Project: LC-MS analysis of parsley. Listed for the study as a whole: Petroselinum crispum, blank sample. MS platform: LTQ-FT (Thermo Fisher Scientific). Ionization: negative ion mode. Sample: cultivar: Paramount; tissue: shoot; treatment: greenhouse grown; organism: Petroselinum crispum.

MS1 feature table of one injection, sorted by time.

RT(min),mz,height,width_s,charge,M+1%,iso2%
11.39,1110.471,2.1e4,9,-,-,-
11.39,409.258,2.0e4,22,-,-,-
11.39,762.651,1.9e4,12,1,56,-
11.39,810.611,1.8e4,16,-,-,-
11.39,381.035,1.7e4,35,-,-,-
11.39,788.643,1.7e4,14,-,-,-
11.43,1062.498,2.6e4,12,-,-,-
11.43,888.589,1.9e4,12,-,-,-
11.43,846.610,1.9e4,22,1,63,-
11.43,761.651,1.8e4,14,-,-,-
11.43,805.630,1.7e4,14,-,-,-
11.47,212.921,4.8e4,31,-,-,-
11.47,720.684,3.4e4,29,-,-,-
11.47,636.724,3.2e4,29,-,-,-
11.47,690.622,2.9e4,35,-,-,-
11.47,409.259,1.9e4,20,-,-,-
11.50,212.921,5.1e4,25,-,-,-
11.50,298.881,4.8e4,28,-,-,-
11.50,878.577,4.0e4,8,-,-,-
11.50,1046.500,1.8e4,13,-,-,-
11.54,454.776,8.6e4,11,-,-,-
11.54,792.618,8.5e4,11,-,-,-
11.54,874.582,7.6e4,11,1,15,-
11.54,540.735,7.4e4,11,-,-,-
11.54,370.815,7.2e4,10,-,-,-
11.54,960.541,6.0e4,8,-,-,-
11.54,286.854,5.5e4,8,-,-,-
11.54,958.543,5.4e4,8,1,35,-
11.54,1044.501,5.2e4,8,-,-,-
11.54,456.774,4.8e4,8,-,-,-
11.54,581.583,4.3e4,43,-,-,-
11.54,782.589,4.3e4,8,-,-,-
11.54,698.629,4.2e4,8,-,-,-
11.54,866.551,4.2e4,8,-,-,-
11.54,614.667,4.1e4,8,-,-,-
11.54,794.616,3.9e4,11,-,-,-
11.54,696.631,3.8e4,8,-,-,-
11.54,626.694,3.8e4,8,-,-,-
11.54,526.193,3.7e4,48,-,-,-
11.54,780.592,3.7e4,8,-,-,-
11.54,650.001,3.6e4,65,-,-,-
11.54,950.512,3.4e4,8,-,-,-
11.54,710.654,3.1e4,15,-,-,-
11.54,613.897,3.1e4,15,-,-,-
11.54,1034.472,3.0e4,8,-,-,-
11.54,372.813,2.9e4,8,-,-,-
11.54,962.538,2.8e4,8,-,-,-
11.54,480.445,2.8e4,13,-,-,-
11.54,612.670,2.7e4,8,-,-,-
11.54,530.706,2.6e4,8,-,-,-
11.54,225.061,2.4e4,15,-,-,-
11.54,948.515,2.2e4,8,-,-,-
11.54,868.548,2.2e4,8,-,-,-
11.54,542.733,2.2e4,8,-,-,-
11.54,644.869,2.1e4,10,-,-,-
11.54,560.907,2.0e4,10,-,-,-
11.54,442.005,1.9e4,46,-,-,-
11.54,409.265,1.7e4,46,-,-,-
11.57,392.984,4.3e4,10,-,-,-
11.57,690.635,3.1e4,17,-,-,-
11.57,309.023,2.3e4,13,-,-,-
11.57,476.946,2.2e4,10,-,-,-
11.57,581.564,2.0e4,15,-,-,-
11.57,526.176,1.8e4,13,-,-,-
11.60,581.594,4.3e4,20,-,-,-
11.60,526.205,4.3e4,11,-,-,-
11.60,225.062,4.0e4,13,-,-,-
11.60,650.012,3.7e4,22,-,-,-
11.60,613.905,3.6e4,13,-,-,-
11.60,480.450,3.0e4,11,-,-,-
11.60,736.681,2.7e4,17,-,-,-
11.60,850.012,2.1e4,15,-,-,-
11.68,311.110,4.6e4,9,-,-,-
11.75,341.109,2.2e4,9,-,-,-
11.75,513.112,1.9e4,8,-,-,-
11.79,329.087,5.0e4,15,-,-,-
11.79,145.062,4.1e4,8,-,-,-
11.79,561.110,1.9e4,10,-,-,-
11.82,328.128,2.6e4,13,-,-,-
11.82,670.244,1.9e4,13,-,-,-
11.85,377.086,5.9e4,21,-,-,-
11.85,145.062,5.3e4,13,-,-,-
11.85,626.254,3.8e4,15,1,24,31
11.85,284.138,3.3e4,13,-,-,-
11.85,474.197,2.7e4,10,-,-,-
11.85,381.199,2.4e4,13,-,-,-
11.85,578.256,2.2e4,13,-,-,-
11.85,474.146,2.1e4,17,-,-,-
11.85,145.062,1.9e4,11,-,-,-
11.85,533.307,1.8e4,9,-,-,-
11.89,736.346,4.7e4,11,1,27,-
11.89,643.399,2.5e4,9,-,-,-
11.89,480.437,2.0e4,36,-,-,-
11.89,577.297,1.8e4,11,-,-,-
11.89,636.283,1.7e4,13,-,-,-
11.93,415.157,4.0e4,13,1,17,-
11.93,387.114,2.0e4,23,-,-,-
11.97,395.215,2.5e4,8,-,-,-
11.97,379.083,2.2e4,21,-,-,-
12.00,237.062,3.3e4,8,-,-,-
12.00,355.088,2.4e4,11,1,13,-
12.00,402.165,1.9e4,10,-,-,-
12.00,650.011,1.9e4,15,-,-,-
12.03,195.050,5.5e4,8,1,9,-
12.03,416.141,3.3e4,10,-,-,-
12.03,439.086,2.4e4,15,-,-,-
12.03,396.199,2.3e4,10,-,-,-
12.03,649.231,1.9e4,17,-,-,-
12.03,215.032,1.7e4,8,-,-,-
12.06,325.126,7.5e4,12,1,13,-
12.06,195.051,6.1e4,21,1,8,-
12.06,403.149,5.7e4,10,-,-,-
12.06,225.061,2.2e4,17,-,-,-
12.06,331.055,2.2e4,10,-,-,-
12.06,345.104,2.0e4,10,-,-,-
12.06,480.429,1.9e4,10,-,-,-
12.10,650.214,7.7e4,11,1,25,-
12.10,195.051,5.5e4,25,1,9,-
12.10,417.125,3.2e4,12,-,-,-
12.10,355.088,2.2e4,27,1,14,-
12.10,277.033,2.1e4,11,-,-,-
12.10,601.138,2.0e4,15,-,-,-
12.10,395.096,1.9e4,13,-,-,-
12.14,146.046,5.5e4,9,-,-,-
12.14,215.033,3.5e4,9,-,-,-
12.17,225.061,6.9e4,16,1,8,-
12.17,215.033,3.3e4,16,-,-,-
12.17,405.125,2.8e4,15,-,-,-
12.21,328.125,5.9e4,13,1,11,-
12.21,225.062,5.7e4,35,1,10,-
12.24,181.072,7.7e4,6,-,-,-
12.24,217.048,4.4e4,18,-,-,-
12.24,377.130,2.1e4,15,-,-,-
12.28,399.127,2.4e4,16,-,-,-
12.28,219.046,1.8e4,16,-,-,-
12.35,528.133,1.9e4,21,1,19,-
12.38,409.156,4.3e4,16,1,18,-
12.41,279.049,1.8e4,25,-,-,-
12.44,441.101,4.1e4,14,-,-,-
12.44,687.255,3.5e4,12,-,-,-
12.44,489.193,3.4e4,10,-,-,-
12.44,537.167,3.4e4,19,1,23,-
12.44,690.633,2.3e4,8,-,-,-
12.44,723.232,1.7e4,10,-,-,-
12.47,733.260,9.1e4,10,1,33,-
12.47,649.230,7.6e4,10,1,27,-
12.47,419.141,6.5e4,14,1,12,-
12.47,519.179,6.0e4,12,1,19,-
12.47,945.269,5.5e4,14,1,20,-
12.47,379.101,4.0e4,12,-,-,-
12.47,581.576,3.6e4,8,-,-,-
12.47,583.209,3.2e4,10,-,-,-
12.47,239.078,3.0e4,16,-,-,-
12.47,685.240,2.1e4,12,-,-,-
12.47,994.345,2.1e4,10,-,-,-
12.51,387.114,9.3e4,10,1,13,-
12.51,237.062,7.6e4,18,1,9,-
12.51,847.292,7.3e4,10,1,41,-
12.51,347.120,7.0e4,16,1,13,-
12.51,731.245,6.5e4,10,1,24,-
12.51,883.269,5.7e4,10,1,33,-
12.51,1023.348,5.0e4,20,1,45,-
12.51,581.598,4.2e4,9,-,-,-
12.51,650.020,4.0e4,14,-,-,-
12.51,207.051,3.9e4,16,-,-,-
12.51,526.209,3.8e4,12,-,-,-
12.51,207.051,3.4e4,36,-,-,-
12.51,743.246,3.4e4,10,-,-,-
12.51,480.451,2.9e4,16,-,-,-
12.51,736.687,2.7e4,12,-,-,-
12.51,552.518,2.5e4,10,-,-,-
12.51,729.230,2.4e4,10,-,-,-
12.51,845.277,2.4e4,10,-,-,-
12.51,442.018,2.2e4,18,-,-,-
12.51,1153.398,2.1e4,9,-,-,-
12.51,859.257,2.1e4,16,-,-,-
12.51,976.295,2.0e4,7,-,-,-
12.51,993.361,2.0e4,6,-,-,-
12.51,569.193,1.9e4,12,-,-,-
12.51,1228.379,1.8e4,7,-,-,-
12.51,783.217,1.8e4,10,-,-,-
12.51,593.157,1.8e4,14,-,-,-
12.51,633.128,1.7e4,8,-,-,-
12.51,409.277,1.7e4,22,-,-,-
12.55,1043.306,8.9e4,9,1,43,29
12.55,165.040,8.2e4,20,1,8,-
12.55,699.219,4.8e4,16,1,27,-
12.55,345.104,3.2e4,16,-,-,-
12.55,1154.381,3.0e4,12,1,29,-
12.55,581.608,3.0e4,12,-,-,-
12.55,697.203,2.8e4,18,1,32,-
12.55,650.029,2.8e4,25,-,-,-
12.55,613.919,2.4e4,12,-,-,-
12.55,341.109,2.2e4,12,-,-,-
12.55,1085.362,2.2e4,16,1,41,-
12.55,881.254,2.1e4,11,-,-,-
12.55,1106.309,1.9e4,12,1,41,-
12.55,706.241,1.8e4,12,-,-,-
12.55,480.462,1.8e4,22,-,-,-
12.58,165.041,5.6e4,18,1,12,-
12.58,1215.388,5.3e4,12,1,47,31
12.58,1245.400,5.2e4,15,1,56,20
12.58,244.068,3.7e4,17,-,-,-
12.58,1414.458,3.6e4,8,-,-,-
12.58,526.190,3.4e4,18,-,-,-
12.58,1412.444,3.3e4,8,-,-,-
12.58,637.195,3.3e4,16,1,26,-
12.58,713.236,3.2e4,10,1,25,-
12.58,736.662,2.5e4,18,-,-,-
12.58,1252.405,2.2e4,10,1,35,-
12.58,695.188,2.2e4,8,-,-,-
12.58,1104.981,1.9e4,12,3,298,-
12.58,1141.364,1.7e4,10,1,71,51
12.62,1173.379,9.1e4,12,1,40,16
12.62,1171.279,8.7e4,10,1,35,18
12.62,1021.332,4.3e4,14,1,36,-
12.62,581.586,3.6e4,8,-,-,-
12.62,526.199,3.4e4,18,-,-,-
12.62,650.006,3.1e4,10,-,-,-
12.62,943.254,2.6e4,15,1,39,-
12.62,480.444,2.5e4,8,-,-,-
12.62,1274.332,2.4e4,10,1,50,-
12.62,1011.325,2.4e4,12,1,51,-
12.62,552.507,2.3e4,8,-,-,-
12.62,567.150,1.7e4,12,-,-,-
12.65,748.236,9.0e4,14,1,27,-
12.65,750.252,4.1e4,14,1,24,-
12.65,242.052,3.4e4,17,-,-,-
12.65,1011.241,3.4e4,12,-,-,-
12.65,1009.225,2.7e4,12,1,40,-
12.65,1013.342,2.3e4,16,-,-,-
12.65,812.172,1.8e4,21,-,-,-
12.65,780.166,1.8e4,17,-,-,-
12.68,639.199,8.6e4,24,1,18,5
12.68,770.160,5.0e4,14,1,25,-
12.68,880.278,4.6e4,12,1,33,-
12.72,551.183,8.6e4,25,1,16,-
12.72,517.164,3.0e4,30,-,-,-
12.72,720.242,2.7e4,13,1,26,-
12.75,479.162,7.7e4,15,1,16,-
12.75,718.226,4.8e4,22,1,21,-
12.75,507.072,2.1e4,15,1,18,-
12.79,521.173,3.2e4,20,1,18,-
12.79,339.074,1.9e4,11,-,-,-
12.79,449.152,1.7e4,16,-,-,-
12.83,1250.417,8.8e4,11,1,46,15
12.83,811.236,4.0e4,16,1,30,-
12.83,346.099,3.2e4,9,-,-,-
12.87,519.157,3.8e4,9,1,20,-
12.87,878.263,2.5e4,11,-,-,-
12.87,447.136,1.7e4,11,-,-,-
12.91,579.178,7.5e4,32,1,21,-
12.91,505.057,6.9e4,9,-,-,-
12.91,688.215,4.3e4,11,1,18,-
12.91,817.161,3.4e4,7,-,-,-
12.91,650.119,2.6e4,14,1,26,-
12.91,274.105,2.1e4,11,-,-,-
12.91,267.073,1.8e4,14,-,-,-
12.91,778.274,1.7e4,7,-,-,-
12.94,609.189,7.9e4,9,1,14,-
12.94,781.203,5.9e4,11,1,22,-
12.94,958.336,5.0e4,7,-,-,-
12.94,535.152,4.8e4,13,-,-,-
12.94,439.086,3.5e4,9,-,-,-
12.94,859.280,3.3e4,9,1,32,-
12.94,1250.391,3.3e4,7,-,-,-
12.94,951.304,3.0e4,8,1,36,-
12.94,921.294,2.2e4,11,-,-,-
12.94,992.236,2.0e4,11,-,-,-
12.94,581.601,1.9e4,30,-,-,-
12.94,1153.354,1.7e4,9,-,-,-
12.98,819.262,7.8e4,8,1,33,-
12.98,1373.424,3.8e4,6,-,-,-
12.98,1088.297,3.2e4,10,-,-,-
12.98,1161.379,2.8e4,8,1,37,-
12.98,1300.454,2.4e4,8,-,-,-
12.98,1123.316,2.3e4,8,-,-,-
12.98,893.288,2.2e4,10,-,-,-
12.98,650.000,2.2e4,13,-,-,-
12.98,1234.404,2.1e4,8,-,-,-
12.98,877.267,2.0e4,8,-,-,-
13.01,672.200,2.3e4,10,-,-,-
13.05,1014.317,2.0e4,10,-,-,-
13.08,613.890,1.9e4,16,-,-,-
13.08,404.093,1.7e4,21,-,-,-
13.14,729.210,7.6e4,16,-,-,-
13.14,377.086,5.0e4,31,1,12,28
13.14,683.209,4.9e4,20,1,29,-
13.18,727.215,3.0e4,23,1,32,-
13.18,690.640,2.1e4,30,-,-,-
13.18,736.686,1.9e4,21,-,-,-
13.18,145.850,1.8e4,18,-,-,-
13.22,581.593,3.9e4,20,-,-,-
13.22,207.051,2.8e4,19,-,-,-
13.22,729.191,2.3e4,20,1,20,18
13.22,1381.231,2.0e4,27,-,-,-
13.25,526.199,3.5e4,14,-,-,-
13.25,552.515,2.2e4,25,-,-,-
13.25,686.234,1.7e4,18,-,-,-
13.29,1413.464,2.1e4,20,1,64,27
13.29,533.136,1.8e4,18,-,-,-
13.32,207.051,4.6e4,11,-,-,-
13.32,207.051,3.6e4,12,-,-,-
13.32,1061.318,3.2e4,18,1,39,43
13.32,1416.442,1.9e4,18,2,101,-
13.35,719.202,9.4e4,32,1,25,24
13.35,1233.399,8.5e4,12,1,47,21
13.35,933.294,7.6e4,10,1,39,-
13.35,903.266,3.8e4,18,2,81,-
13.35,1245.384,3.5e4,16,2,77,-
13.35,581.584,2.4e4,10,-,-,-
13.35,732.209,2.2e4,28,2,63,-
13.35,579.178,1.9e4,14,-,-,-
13.35,833.241,1.7e4,10,-,-,-
13.38,908.272,6.2e4,9,-,-,-
13.38,781.204,6.0e4,13,-,-,-
13.38,591.178,6.0e4,11,1,21,-
13.38,1074.326,4.7e4,14,2,76,-
13.38,845.277,2.7e4,15,1,36,-
13.38,1250.390,2.5e4,7,-,-,-
13.38,1275.412,1.7e4,10,-,-,-
13.42,551.183,9.1e4,11,1,22,-
13.42,191.055,5.9e4,7,-,-,-
13.42,781.188,5.7e4,29,1,26,-
13.42,1053.335,4.8e4,9,1,29,20
13.42,711.220,4.6e4,11,1,33,-
13.44,1379.456,5.2e4,11,1,60,-
13.44,1123.315,3.2e4,15,1,48,-
13.44,893.299,2.6e4,11,-,-,-
13.44,984.291,2.3e4,9,-,-,-
13.44,943.256,1.9e4,9,-,-,-
13.48,531.157,4.5e4,26,-,-,-
13.48,690.659,3.0e4,28,-,-,-
13.48,713.236,2.4e4,11,-,-,-
13.48,534.166,2.0e4,22,-,-,-
13.48,442.021,1.9e4,54,-,-,-
13.48,1447.420,1.8e4,20,1,58,-
13.51,581.605,4.9e4,10,-,-,-
13.51,526.211,4.5e4,25,-,-,-
13.51,526.219,4.3e4,19,-,-,-
13.51,650.024,4.2e4,22,-,-,-
13.51,650.036,4.0e4,10,-,-,-
13.51,1267.360,4.0e4,11,1,58,-
13.51,613.915,3.8e4,16,-,-,-
13.51,480.455,3.1e4,25,-,-,-
13.51,552.523,3.0e4,25,-,-,-
13.51,601.130,2.7e4,17,-,-,-
13.51,789.314,1.9e4,17,-,-,-
13.51,401.130,1.8e4,15,-,-,-
13.51,334.861,1.8e4,10,-,-,-
13.51,356.467,1.8e4,20,-,-,-
13.54,503.162,4.8e4,41,-,-,-
13.54,925.243,4.2e4,14,1,30,-
13.54,613.924,3.0e4,16,-,-,-
13.54,650.016,3.0e4,26,-,-,-
13.57,665.214,7.0e4,22,-,-,-
13.57,526.204,3.6e4,20,-,-,-
13.57,736.691,3.4e4,25,-,-,-
13.57,480.449,2.4e4,18,-,-,-
13.57,565.162,1.7e4,20,-,-,-
13.61,581.579,7.2e4,12,-,-,-
13.61,526.193,6.6e4,10,-,-,-
13.61,605.157,6.5e4,14,1,23,-
13.61,613.891,4.9e4,20,-,-,-
13.61,480.441,4.8e4,12,-,-,-
13.61,552.501,4.3e4,10,-,-,-
13.61,442.006,3.4e4,10,-,-,-
13.61,850.003,3.1e4,12,-,-,-
13.61,409.267,2.9e4,12,-,-,-
13.61,789.283,2.6e4,12,-,-,-
13.61,1007.329,2.5e4,16,-,-,-
13.61,502.279,2.3e4,10,-,-,-
13.61,373.135,2.3e4,31,-,-,-
13.61,334.856,2.3e4,18,-,-,-
13.61,356.460,2.1e4,18,-,-,-
13.61,510.999,1.8e4,10,-,-,-
13.61,1227.752,1.8e4,16,-,-,-
13.61,723.218,1.8e4,12,-,-,-
13.61,383.125,1.8e4,18,-,-,-
13.64,581.568,4.4e4,10,-,-,-
13.64,526.183,4.0e4,8,-,-,-
13.64,649.984,3.5e4,10,-,-,-
13.64,480.434,3.4e4,12,-,-,-
13.64,613.874,3.1e4,10,-,-,-
13.64,690.609,3.0e4,12,-,-,-
13.64,649.972,2.0e4,8,-,-,-
13.64,442.000,1.9e4,18,-,-,-
13.64,409.259,1.9e4,10,-,-,-
13.64,441.995,1.8e4,14,-,-,-
13.64,383.112,1.8e4,20,-,-,-
13.68,421.075,8.8e4,20,1,25,-
13.68,649.995,4.6e4,10,-,-,-
13.68,179.056,3.9e4,10,-,-,-
13.68,736.651,3.3e4,8,-,-,-
13.68,526.175,2.3e4,16,-,-,-
13.71,612.189,4.1e4,10,-,-,-
13.71,581.597,3.4e4,8,-,-,-
13.71,697.240,3.3e4,10,-,-,-
13.71,827.266,2.0e4,14,-,-,-
13.71,545.172,1.9e4,16,-,-,-
